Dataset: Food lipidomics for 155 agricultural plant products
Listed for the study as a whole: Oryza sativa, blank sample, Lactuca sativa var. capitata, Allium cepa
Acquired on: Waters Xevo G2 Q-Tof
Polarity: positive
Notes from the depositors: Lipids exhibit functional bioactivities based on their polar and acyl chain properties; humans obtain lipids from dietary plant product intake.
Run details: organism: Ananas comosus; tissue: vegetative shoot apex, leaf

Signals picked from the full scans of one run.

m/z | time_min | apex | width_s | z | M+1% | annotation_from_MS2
149.024 | 3.12 | 1.1e4 | 8 | 1 | 9 |
167.034 | 3.12 | 6.2e3 | 6 | 1 | 7 |
279.159 | 3.12 | 4.7e3 | 9 | 1 | 21 |
413.325 | 3.12 | 2.3e3 | 6 | - | - |
826.563 | 3.16 | 3.2e3 | 7 | 1 | 52 |
613.481 | 3.17 | 3.1e3 | 5 | - | - |
810.566 | 3.17 | 2.5e3 | 6 | - | - |
815.523 | 3.17 | 2.5e3 | 4 | - | - |
371.315 | 3.18 | 3.6e3 | 6 | 1 | 25 |
469.424 | 3.19 | 6.8e4 | 6 | 1 | 35 |
509.415 | 3.19 | 5.6e3 | 6 | 1 | 34 |
518.475 | 3.19 | 2.6e3 | 6 | - | - |
546.504 | 3.20 | 2.5e3 | 3 | 1 | 23 |
487.432 | 3.24 | 9.7e3 | 4 | - | - |
617.440 | 3.26 | 3.2e4 | 6 | 1 | 43 |
383.366 | 3.26 | 2.9e4 | 5 | 1 | 34 |
580.454 | 3.26 | 1.7e4 | 5 | - | - |
585.424 | 3.26 | 8.6e3 | 21 | 1 | 30 |
312.323 | 3.26 | 5.2e3 | 5 | - | - |
533.378 | 3.26 | 2.5e3 | 7 | 1 | 47 |
635.452 | 3.29 | 1.3e4 | 5 | 1 | 44 |
657.435 | 3.31 | 3.5e3 | 9 | - | - |
338.340 | 3.34 | 2.9e4 | 5 | 1 | 26 |
584.420 | 3.34 | 8.4e3 | 22 | - | - |
652.476 | 3.35 | 6.1e3 | 5 | 1 | 36 |
582.478 | 3.36 | 4.3e3 | 8 | - | - |
483.440 | 3.38 | 3.5e3 | 6 | - | - |
397.381 | 3.40 | 6.7e4 | 5 | 1 | 32 | C29H49+
594.471 | 3.40 | 4.9e4 | 5 | 1 | 40 | C35H64NO6+
1175.868 | 3.40 | 2.4e3 | 5 | - | - |
631.456 | 3.41 | 9.5e3 | 7 | 1 | 39 |
599.426 | 3.41 | 2.8e3 | 7 | 1 | 37 |
511.432 | 3.44 | 2.3e3 | 6 | - | - |
568.425 | 3.47 | 5.4e4 | 7 | - | - |
569.430 | 3.47 | 3.4e4 | 7 | 1 | 32 |
419.315 | 3.47 | 3.3e3 | 10 | - | - |
551.423 | 3.48 | 1.3e5 | 5 | 1 | 46 |
740.518 | 3.48 | 1.1e4 | 7 | 1 | 45 |
567.421 | 3.48 | 5.8e3 | 12 | - | - |
613.421 | 3.48 | 4.3e3 | 8 | - | - |
533.412 | 3.48 | 2.5e3 | 5 | 1 | 46 |
834.534 | 3.50 | 1.0e4 | 6 | - | - |
596.484 | 3.50 | 5.7e3 | 11 | 1 | 49 |
586.433 | 3.50 | 2.3e3 | 7 | - | - |
954.611 | 3.53 | 1.8e5 | 6 | 1 | 59 |
959.568 | 3.53 | 6.5e3 | 6 | - | - |
840.534 | 3.53 | 3.4e3 | 6 | - | - |
497.455 | 3.55 | 4.0e4 | 7 | 1 | 40 |
833.513 | 3.55 | 5.4e3 | 6 | - | - |
445.369 | 3.55 | 2.8e3 | 6 | - | - |
730.495 | 3.55 | 2.6e3 | 6 | 3 | 112 |
645.470 | 3.58 | 7.5e4 | 7 | 1 | 43 |
701.151 | 3.58 | 5.0e3 | 4 | 3 | 114 |
856.555 | 3.58 | 4.0e3 | 5 | 1 | 45 |
715.824 | 3.58 | 3.3e3 | 8 | - | - |
377.282 | 3.58 | 3.0e3 | 4 | - | - |
686.472 | 3.60 | 9.4e3 | 7 | 3 | 85 |
515.466 | 3.60 | 7.1e3 | 7 | - | - |
177.056 | 3.60 | 3.3e3 | 7 | - | - |
663.480 | 3.62 | 2.3e4 | 5 | 1 | 43 |
671.798 | 3.62 | 1.0e4 | 5 | 3 | 91 |
685.462 | 3.62 | 5.4e3 | 7 | - | - |
721.528 | 3.62 | 3.8e3 | 10 | - | - |
998.682 | 3.62 | 2.4e3 | 7 | 2 | 74 |
778.537 | 3.64 | 1.2e4 | 10 | 1 | 51 | PC 36:6, C44H76NO8P [M+H]+
657.123 | 3.64 | 1.0e4 | 7 | 3 | 118 |
976.671 | 3.64 | 3.7e3 | 9 | 2 | 72 |
658.125 | 3.64 | 3.7e3 | 4 | - | - |
742.535 | 3.66 | 1.6e4 | 7 | 1 | 48 |
680.506 | 3.66 | 1.5e4 | 7 | - | - |
837.552 | 3.66 | 1.3e4 | 6 | - | - |
642.446 | 3.66 | 1.1e4 | 5 | 3 | 107 |
627.773 | 3.66 | 6.6e3 | 9 | 3 | 71 |
933.147 | 3.66 | 6.4e3 | 6 | - | - |
955.156 | 3.66 | 5.4e3 | 5 | - | - |
622.436 | 3.66 | 2.6e3 | 15 | - | - |
852.557 | 3.70 | 3.7e4 | 7 | 1 | 55 | PI 34:2, C43H79O13P [M+NH4]+
551.423 | 3.70 | 3.3e4 | 8 | 1 | 42 |
575.503 | 3.70 | 3.2e4 | 7 | - | - |
568.425 | 3.70 | 2.9e4 | 14 | 1 | 47 |
911.133 | 3.70 | 9.9e3 | 8 | - | - |
762.527 | 3.70 | 5.7e3 | 12 | - | - |
911.635 | 3.70 | 5.1e3 | 8 | - | - |
573.486 | 3.70 | 4.3e3 | 9 | - | - |
429.372 | 3.74 | 7.6e4 | 6 | 1 | 32 |
888.620 | 3.74 | 1.4e4 | 9 | 2 | 93 |
866.603 | 3.74 | 1.2e4 | 9 | 2 | 97 |
754.528 | 3.74 | 5.0e3 | 13 | 1 | 44 |
598.418 | 3.74 | 4.2e3 | 7 | - | - |
598.762 | 3.74 | 3.7e3 | 7 | - | - |
863.576 | 3.74 | 3.3e3 | 9 | - | - |
745.504 | 3.74 | 2.7e3 | 14 | 1 | 62 |
792.558 | 3.77 | 1.1e6 | 6 | 1 | 50 |
613.481 | 3.77 | 1.5e5 | 6 | 1 | 44 |
834.590 | 3.77 | 1.5e4 | 6 | - | - |
775.533 | 3.77 | 1.3e4 | 6 | - | - |
335.259 | 3.77 | 1.2e4 | 8 | - | - |
844.594 | 3.77 | 9.5e3 | 6 | 2 | 92 |
806.572 | 3.77 | 2.8e3 | 11 | - | - |
808.548 | 3.77 | 2.4e3 | 11 | - | - |
812.552 | 3.81 | 7.5e4 | 8 | 1 | 50 | SQDG 32:0, C41H78O12S [M+NH4]+
738.504 | 3.81 | 3.1e4 | 11 | - | - | PE 36:5, C41H72NO8P [M+H]+
822.578 | 3.81 | 1.1e4 | 13 | 2 | 92 |
427.376 | 3.81 | 6.4e3 | 10 | - | - |
740.511 | 3.81 | 5.4e3 | 6 | - | - |
725.506 | 3.81 | 5.4e3 | 11 | 1 | 16 |
754.541 | 3.81 | 3.8e3 | 17 | - | - |
780.551 | 3.84 | 1.2e5 | 9 | 1 | 52 | PC 36:5, C44H78NO8P [M+H]+
710.491 | 3.84 | 6.8e3 | 6 | - | - |
801.571 | 3.84 | 4.8e3 | 8 | - | - |
932.626 | 3.88 | 2.1e5 | 7 | 1 | 55 |
838.568 | 3.88 | 4.1e4 | 11 | 1 | 54 |
673.503 | 3.88 | 2.8e4 | 9 | 1 | 49 |
728.520 | 3.88 | 1.4e4 | 9 | - | - |
681.143 | 3.88 | 8.8e3 | 9 | 3 | 121 |
920.627 | 3.88 | 8.4e3 | 7 | - | - |
696.149 | 3.88 | 6.3e3 | 11 | 3 | 84 |
779.059 | 3.88 | 5.6e3 | 7 | 2 | 92 |
731.536 | 3.88 | 3.6e3 | 11 | - | - |
958.644 | 3.92 | 1.7e5 | 11 | 1 | 58 |
764.541 | 3.92 | 3.1e4 | 9 | 1 | 52 | PG 34:2, C40H75O10P [M+NH4]+
747.517 | 3.92 | 2.1e4 | 9 | 1 | 45 |
666.467 | 3.92 | 1.1e4 | 9 | 3 | 137 |
968.673 | 3.92 | 8.8e3 | 9 | 1 | 62 |
652.461 | 3.92 | 8.5e3 | 9 | - | - |
961.653 | 3.92 | 7.7e3 | 13 | - | - |
991.191 | 3.92 | 5.8e3 | 7 | - | - |
734.529 | 3.92 | 3.4e3 | 15 | 1 | 45 |
526.491 | 3.92 | 3.2e3 | 9 | - | - |
177.056 | 3.92 | 2.5e3 | 11 | - | - |
551.502 | 3.95 | 1.4e4 | 9 | - | - |
946.660 | 3.95 | 1.1e4 | 7 | 2 | 98 |
909.634 | 3.95 | 3.5e3 | 13 | - | - |
794.575 | 3.99 | 5.7e5 | 8 | 1 | 49 |
756.553 | 3.99 | 1.2e5 | 10 | 1 | 51 | PC 34:3, C42H78NO8P [M+H]+
615.497 | 3.99 | 7.8e4 | 13 | - | - |
715.508 | 3.99 | 1.8e4 | 6 | - | - |
835.603 | 3.99 | 1.5e4 | 13 | - | - |
924.649 | 3.99 | 1.4e4 | 13 | 2 | 101 |
1491.046 | 3.99 | 5.8e3 | 11 | - | - |
622.443 | 3.99 | 5.7e3 | 8 | - | - |
864.587 | 3.99 | 3.8e3 | 10 | - | - |
808.589 | 3.99 | 2.5e3 | 15 | - | - |
1493.057 | 3.99 | 2.4e3 | 13 | - | - |
782.567 | 4.02 | 5.5e5 | 10 | 1 | 48 |
740.521 | 4.02 | 2.0e5 | 10 | 1 | 47 | PE 36:4, C41H74NO8P [M+H]+
577.518 | 4.02 | 4.9e4 | 10 | 1 | 44 |
766.556 | 4.02 | 4.8e4 | 8 | 1 | 48 |
749.531 | 4.02 | 2.7e4 | 6 | 1 | 46 |
744.553 | 4.02 | 2.5e4 | 15 | 1 | 54 |
880.620 | 4.02 | 1.7e4 | 8 | 2 | 80 |
714.506 | 4.02 | 1.6e4 | 10 | - | - |
902.636 | 4.02 | 1.3e4 | 8 | 2 | 106 |
704.521 | 4.02 | 1.2e4 | 8 | 1 | 55 |
702.506 | 4.02 | 1.1e4 | 10 | - | - |
1481.045 | 4.02 | 1.0e4 | 10 | - | - |
786.573 | 4.02 | 8.9e3 | 8 | 1 | 25 |
1522.090 | 4.02 | 7.8e3 | 8 | 1 | 91 |
1469.054 | 4.02 | 6.1e3 | 8 | - | - |
603.534 | 4.02 | 2.4e3 | 10 | - | - |
934.645 | 4.06 | 4.0e5 | 6 | 1 | 54 |
755.564 | 4.06 | 7.3e3 | 11 | - | - |
858.611 | 4.09 | 1.5e4 | 11 | 2 | 94 |
837.098 | 4.09 | 1.4e4 | 9 | - | - |
837.602 | 4.09 | 7.0e3 | 9 | - | - |
730.535 | 4.09 | 6.5e3 | 7 | - | - |
840.621 | 4.09 | 4.7e3 | 13 | 1 | 37 |
960.660 | 4.13 | 1.1e5 | 11 | 1 | 59 |
814.583 | 4.13 | 1.4e4 | 9 | 1 | 44 |
732.553 | 4.13 | 1.1e4 | 11 | 1 | 41 |
812.606 | 4.13 | 3.2e3 | 7 | - | - |
816.091 | 4.13 | 2.6e3 | 9 | - | - |
770.574 | 4.17 | 1.5e5 | 9 | 1 | 49 |
792.573 | 4.17 | 8.3e3 | 11 | 2 | 87 |
690.823 | 4.17 | 3.9e3 | 9 | - | - |
811.603 | 4.17 | 3.3e3 | 7 | - | - |
771.062 | 4.17 | 3.0e3 | 11 | - | - |
758.567 | 4.20 | 7.6e5 | 9 | 1 | 48 | C42H80NO8P [M+H]+
796.590 | 4.20 | 3.0e5 | 9 | 1 | 53 |
716.520 | 4.20 | 2.6e5 | 6 | 1 | 46 | PE 34:2, C39H74NO8P [M+H]+
617.512 | 4.20 | 4.2e4 | 13 | - | - |
1474.084 | 4.20 | 2.0e4 | 6 | 1 | 93 |
1495.079 | 4.20 | 1.4e4 | 13 | 1 | 104 |
816.621 | 4.20 | 6.3e3 | 13 | - | - |
599.504 | 4.20 | 6.1e3 | 13 | 1 | 47 |
1537.124 | 4.20 | 5.8e3 | 6 | - | - |
838.618 | 4.20 | 4.3e3 | 9 | - | - |
779.563 | 4.20 | 4.1e3 | 6 | - | - |
1498.087 | 4.20 | 3.2e3 | 17 | - | - |
911.646 | 4.24 | 3.8e4 | 11 | - | - |
948.659 | 4.24 | 1.6e4 | 6 | - | - |
661.136 | 4.24 | 2.8e3 | 11 | - | - |
646.794 | 4.24 | 2.6e3 | 13 | - | - |
749.043 | 4.24 | 2.3e3 | 10 | 2 | 94 |
784.582 | 4.27 | 5.4e5 | 11 | 1 | 49 | C44H82NO8P [M+H]+
742.535 | 4.27 | 9.6e4 | 6 | 1 | 49 | PE 36:3, C41H76NO8P [M+H]+
413.377 | 4.27 | 4.5e4 | 6 | - | - |
746.567 | 4.27 | 2.7e4 | 11 | 1 | 50 |
1501.108 | 4.27 | 6.7e3 | 13 | - | - |
842.638 | 4.27 | 5.0e3 | 15 | - | - |
1542.138 | 4.27 | 4.5e3 | 8 | 1 | 113 |
1568.159 | 4.27 | 3.9e3 | 11 | - | - |
632.121 | 4.27 | 2.5e3 | 10 | - | - |
936.660 | 4.31 | 3.1e5 | 7 | 1 | 55 |
706.537 | 4.31 | 8.0e3 | 13 | - | - |
579.531 | 4.31 | 6.7e3 | 13 | 1 | 45 |
939.166 | 4.31 | 4.7e3 | 8 | - | - |
917.157 | 4.31 | 4.5e3 | 11 | 2 | 63 |
1473.091 | 4.31 | 2.8e3 | 9 | - | - |
769.581 | 4.31 | 2.5e3 | 13 | - | - |
578.526 | 4.31 | 2.5e3 | 10 | - | - |
430.378 | 4.34 | 3.9e4 | 7 | - | - |
429.372 | 4.34 | 2.5e4 | 7 | - | - |
894.637 | 4.34 | 6.9e3 | 9 | 2 | 94 |
690.505 | 4.34 | 3.2e3 | 94 | - | - |
551.429 | 4.34 | 3.1e3 | 13 | - | - |
772.589 | 4.38 | 2.8e5 | 7 | 1 | 51 |
313.272 | 4.38 | 1.6e4 | 9 | 1 | 21 |
813.615 | 4.38 | 1.2e4 | 11 | - | - |
337.274 | 4.38 | 9.0e3 | 11 | - | - |
872.629 | 4.38 | 6.6e3 | 9 | 2 | 86 |
777.548 | 4.38 | 5.6e3 | 9 | - | - |
850.610 | 4.42 | 6.2e3 | 9 | 1 | 43 |
734.566 | 4.42 | 5.2e3 | 13 | 1 | 45 |
810.604 | 4.42 | 5.1e3 | 11 | 1 | 56 |
673.498 | 4.42 | 2.7e3 | 11 | - | - |
967.627 | 4.42 | 2.3e3 | 6 | - | - |
962.676 | 4.45 | 9.1e4 | 11 | 1 | 58 |
828.599 | 4.45 | 4.2e3 | 6 | 2 | 81 |
621.540 | 4.45 | 4.2e3 | 6 | - | - |
760.582 | 4.49 | 4.5e5 | 10 | 1 | 46 | PC 34:1, C42H82NO8P [M+H]+
798.605 | 4.49 | 1.5e5 | 8 | 1 | 52 |
907.519 | 4.49 | 1.3e5 | 8 | 1 | 75 |
718.535 | 4.49 | 6.5e4 | 10 | 1 | 45 | PE 34:1, C39H76NO8P [M+H]+
601.519 | 4.49 | 4.7e3 | 15 | 1 | 49 |
839.631 | 4.49 | 4.4e3 | 10 | - | - |
988.694 | 4.49 | 3.2e3 | 6 | - | - |
781.575 | 4.49 | 3.1e3 | 10 | - | - |
770.610 | 4.52 | 1.2e5 | 6 | - | - | C44H83NO9 [M+H]+
752.600 | 4.52 | 3.8e4 | 6 | - | - | C44H82NO8+
806.583 | 4.52 | 2.9e3 | 15 | 2 | 99 |
785.080 | 4.56 | 2.6e3 | 9 | - | - |
786.596 | 4.59 | 2.4e5 | 14 | 1 | 52 | PC 36:2, C44H84NO8P [M+H]+
744.549 | 4.59 | 1.2e4 | 8 | 1 | 31 |
748.590 | 4.59 | 6.1e3 | 8 | 1 | 46 |
844.651 | 4.59 | 3.0e3 | 16 | 1 | 39 |
938.674 | 4.63 | 3.1e4 | 8 | 1 | 56 |
680.594 | 4.66 | 1.2e4 | 8 | 1 | 48 |
774.603 | 4.69 | 1.4e5 | 8 | 1 | 50 |
812.612 | 4.69 | 1.1e4 | 12 | 1 | 43 |
772.626 | 4.69 | 6.1e3 | 12 | - | - |
815.632 | 4.69 | 6.0e3 | 10 | 1 | 73 |
313.274 | 4.69 | 6.0e3 | 8 | - | - |
1531.186 | 4.69 | 5.3e3 | 8 | 1 | 84 |
339.289 | 4.69 | 4.9e3 | 10 | - | - |
577.518 | 4.69 | 4.3e3 | 8 | 1 | 44 |
964.688 | 4.72 | 1.7e4 | 8 | - | - |
611.553 | 4.76 | 1.4e4 | 9 | 1 | 53 |
629.563 | 4.76 | 1.3e4 | 9 | 1 | 50 |
706.637 | 4.76 | 3.1e3 | 12 | - | - |
814.635 | 4.76 | 2.5e3 | 16 | - | - |
800.620 | 4.79 | 6.1e4 | 8 | 1 | 50 |
608.522 | 4.79 | 2.8e4 | 8 | 1 | 15 |
1330.846 | 4.79 | 1.1e4 | 6 | - | - |
621.543 | 4.79 | 6.9e3 | 8 | 1 | 23 |
591.499 | 4.79 | 4.7e3 | 6 | 1 | 39 |
805.574 | 4.79 | 4.3e3 | 10 | - | - |
841.645 | 4.79 | 2.4e3 | 10 | - | - |
816.656 | 4.83 | 5.0e3 | 6 | - | - |
634.540 | 4.86 | 7.5e4 | 7 | 1 | 42 |
617.512 | 4.86 | 7.4e3 | 7 | 1 | 47 |
676.578 | 4.86 | 3.4e3 | 6 | - | - |
826.638 | 4.86 | 2.9e3 | 7 | - | - |
648.559 | 4.86 | 2.3e3 | 9 | - | - |
778.631 | 4.89 | 2.1e4 | 8 | 1 | 52 |
901.551 | 4.89 | 4.3e3 | 8 | - | - |
599.503 | 4.89 | 2.8e3 | 13 | 1 | 41 |
746.568 | 4.89 | 2.5e3 | 9 | - | - |
1168.800 | 4.91 | 5.4e3 | 6 | 1 | 76 |
1020.801 | 4.91 | 3.0e3 | 6 | - | - |
658.561 | 4.94 | 1.1e4 | 9 | 1 | 39 |
503.408 | 4.94 | 4.0e3 | 6 | - | - |
641.536 | 4.94 | 3.7e3 | 18 | 1 | 51 |
798.645 | 4.97 | 2.3e4 | 5 | 1 | 55 |
788.615 | 4.99 | 2.2e4 | 14 | 1 | 45 | PC 36:1, C44H86NO8P [M+H]+
980.801 | 4.99 | 1.1e4 | 5 | 1 | 67 |
780.636 | 4.99 | 7.6e3 | 9 | 1 | 46 |
1344.869 | 5.01 | 3.6e3 | 8 | 1 | 64 |
481.498 | 5.01 | 2.7e3 | 19 | - | - |
429.373 | 5.03 | 4.4e3 | 22 | 1 | 20 |
830.665 | 5.03 | 3.9e3 | 8 | - | - |
680.594 | 5.03 | 3.2e3 | 7 | - | - |
610.538 | 5.06 | 1.5e5 | 11 | - | - | DG 34:2, C37H68O5 [M+NH4]+
663.453 | 5.06 | 4.3e4 | 7 | - | - |
313.272 | 5.06 | 1.6e4 | 6 | - | - |
612.548 | 5.06 | 1.5e4 | 7 | 1 | 20 |
680.480 | 5.06 | 1.1e4 | 7 | - | - |
337.272 | 5.06 | 9.8e3 | 7 | 1 | 21 |
721.504 | 5.06 | 7.5e3 | 6 | - | - |
903.561 | 5.06 | 5.3e3 | 11 | 1 | 43 |
772.584 | 5.06 | 3.5e3 | 8 | - | - |
627.549 | 5.06 | 3.1e3 | 10 | - | - |
575.501 | 5.10 | 1.2e4 | 12 | 1 | 42 |
936.771 | 5.10 | 8.4e3 | 6 | - | - |
615.496 | 5.10 | 7.9e3 | 7 | 1 | 29 |
652.582 | 5.10 | 6.0e3 | 7 | - | - |
593.511 | 5.10 | 5.7e3 | 6 | - | - |
814.630 | 5.10 | 4.3e3 | 25 | 1 | 54 |
759.568 | 5.10 | 2.6e3 | 12 | - | - |
610.541 | 5.12 | 4.5e4 | 14 | - | - | DG 34:2, C37H68O5 [M+NH4]+
792.647 | 5.12 | 1.8e4 | 7 | 1 | 50 |
803.643 | 5.12 | 4.6e3 | 11 | 1 | 30 |
636.555 | 5.15 | 6.0e4 | 5 | 1 | 45 | DG 36:3, C39H70O5 [M+NH4]+
499.473 | 5.15 | 4.7e3 | 12 | - | - |
619.529 | 5.15 | 3.8e3 | 7 | 1 | 34 |
943.608 | 5.15 | 3.0e3 | 11 | - | - |
716.520 | 5.15 | 2.3e3 | 28 | 1 | 34 |
885.552 | 5.19 | 2.7e5 | 7 | 1 | 63 |
601.517 | 5.21 | 3.5e3 | 17 | 1 | 56 |
812.659 | 5.21 | 2.5e3 | 5 | 1 | 54 |
858.623 | 5.21 | 2.3e3 | 11 | - | - |
893.542 | 5.24 | 1.1e5 | 6 | 1 | 78 |
1358.879 | 5.24 | 7.3e3 | 6 | 1 | 67 |
761.587 | 5.24 | 2.9e3 | 22 | - | - |
892.533 | 5.26 | 1.1e4 | 7 | - | - |
570.439 | 5.26 | 3.4e3 | 11 | 1 | 44 |
844.685 | 5.29 | 7.7e4 | 6 | 1 | 57 | C48H93NO10 [M+H]+
683.638 | 5.29 | 3.5e3 | 7 | - | - |
586.539 | 5.31 | 1.1e4 | 7 | 1 | 51 | DG 32:0, C35H68O5 [M+NH4]+
624.555 | 5.31 | 6.3e3 | 7 | 1 | 50 |
1018.741 | 5.31 | 4.3e3 | 6 | - | - |
580.544 | 5.31 | 2.8e3 | 6 | - | - |
1020.753 | 5.31 | 2.6e3 | 6 | - | - |
531.441 | 5.31 | 2.5e3 | 6 | - | - |
662.580 | 5.34 | 2.5e3 | 10 | - | - |
806.662 | 5.36 | 1.9e4 | 8 | 1 | 49 |
848.716 | 5.36 | 3.5e3 | 5 | - | - |
800.653 | 5.36 | 3.0e3 | 8 | 1 | 72 |
496.509 | 5.37 | 6.3e3 | 13 | 1 | 29 |
685.203 | 5.37 | 4.0e3 | 5 | - | - |
551.503 | 5.37 | 3.5e3 | 9 | - | - |
1196.821 | 5.37 | 2.6e3 | 6 | 1 | 71 |
721.854 | 5.37 | 2.4e3 | 9 | 3 | 103 |
612.555 | 5.40 | 7.8e4 | 7 | 1 | 44 | DG 34:1, C37H70O5 [M+NH4]+
686.591 | 5.40 | 2.1e4 | 8 | 1 | 44 |
313.272 | 5.40 | 9.4e3 | 5 | - | - |
595.528 | 5.40 | 8.2e3 | 7 | - | - |
339.288 | 5.40 | 7.2e3 | 9 | - | - |
496.506 | 5.40 | 5.5e3 | 13 | 1 | 33 |
479.480 | 5.40 | 4.4e3 | 10 | 1 | 34 |
654.599 | 5.40 | 3.7e3 | 9 | - | - |
577.519 | 5.42 | 7.7e3 | 8 | 1 | 42 |
707.514 | 5.42 | 2.9e3 | 6 | - | - |
670.569 | 5.42 | 2.8e3 | 17 | - | - |
714.615 | 5.42 | 2.4e3 | 10 | - | - |
826.678 | 5.44 | 2.3e4 | 6 | 1 | 50 |
846.703 | 5.44 | 1.8e4 | 7 | 1 | 52 | C48H95NO10 [M+H]+
784.659 | 5.44 | 1.6e4 | 8 | 1 | 51 |
785.661 | 5.44 | 9.7e3 | 11 | 1 | 27 |
700.642 | 5.44 | 9.6e3 | 6 | - | - |
872.635 | 5.44 | 9.0e3 | 13 | 1 | 52 |
535.428 | 5.44 | 4.8e3 | 14 | 1 | 50 |
553.436 | 5.44 | 3.7e3 | 22 | - | - |
767.640 | 5.44 | 3.6e3 | 7 | 1 | 68 |
809.668 | 5.44 | 2.9e3 | 10 | 1 | 27 |
873.533 | 5.44 | 2.7e3 | 8 | 1 | 58 |
766.623 | 5.44 | 2.3e3 | 12 | - | - |
749.622 | 5.48 | 1.2e4 | 7 | 1 | 54 |
545.507 | 5.48 | 7.0e3 | 5 | 1 | 41 |
552.431 | 5.48 | 6.1e3 | 17 | - | - |
875.539 | 5.48 | 3.8e3 | 8 | 1 | 30 |
1002.758 | 5.51 | 2.8e3 | 8 | - | - |
651.553 | 5.51 | 2.3e3 | 8 | 1 | 33 |
858.701 | 5.53 | 3.3e4 | 6 | 1 | 55 | C49H95NO10 [M+H]+
669.566 | 5.54 | 5.9e3 | 17 | - | - |
638.571 | 5.56 | 3.1e4 | 8 | 1 | 43 | DG 36:2, C39H72O5 [M+NH4]+
800.614 | 5.56 | 4.4e3 | 6 | 1 | 49 |
1032.752 | 5.56 | 2.8e3 | 4 | - | - |
509.492 | 5.57 | 3.6e3 | 6 | - | - |
603.533 | 5.57 | 3.2e3 | 8 | 1 | 43 |
820.672 | 5.57 | 2.6e3 | 7 | 1 | 53 |
775.228 | 5.58 | 3.7e3 | 7 | 3 | 93 |
580.545 | 5.58 | 3.6e3 | 5 | 1 | 50 |
760.885 | 5.62 | 5.5e3 | 6 | - | - |
664.583 | 5.62 | 2.7e3 | 4 | - | - |
640.619 | 5.62 | 2.6e3 | 3 | - | - |
631.576 | 5.62 | 3.1e3 | 6 | - | - |
1020.758 | 5.63 | 2.4e3 | 5 | - | - |
593.594 | 5.63 | 5.1e3 | 6 | 1 | 29 |
670.633 | 5.63 | 3.5e3 | 4 | 1 | 50 |
985.719 | 5.64 | 2.7e3 | 6 | 2 | 117 |
760.561 | 5.64 | 6.6e3 | 6 | - | - |
761.220 | 5.65 | 3.9e3 | 5 | - | - |
963.704 | 5.65 | 3.0e3 | 6 | 1 | 49 |
626.572 | 5.65 | 2.8e3 | 5 | 1 | 59 |
527.503 | 5.66 | 1.2e4 | 9 | 1 | 38 |
544.529 | 5.66 | 8.9e3 | 5 | 1 | 40 |
854.684 | 5.66 | 8.5e3 | 5 | 1 | 60 |
964.212 | 5.66 | 2.8e3 | 8 | 1 | 30 |
915.561 | 5.68 | 1.2e4 | 5 | 1 | 66 |
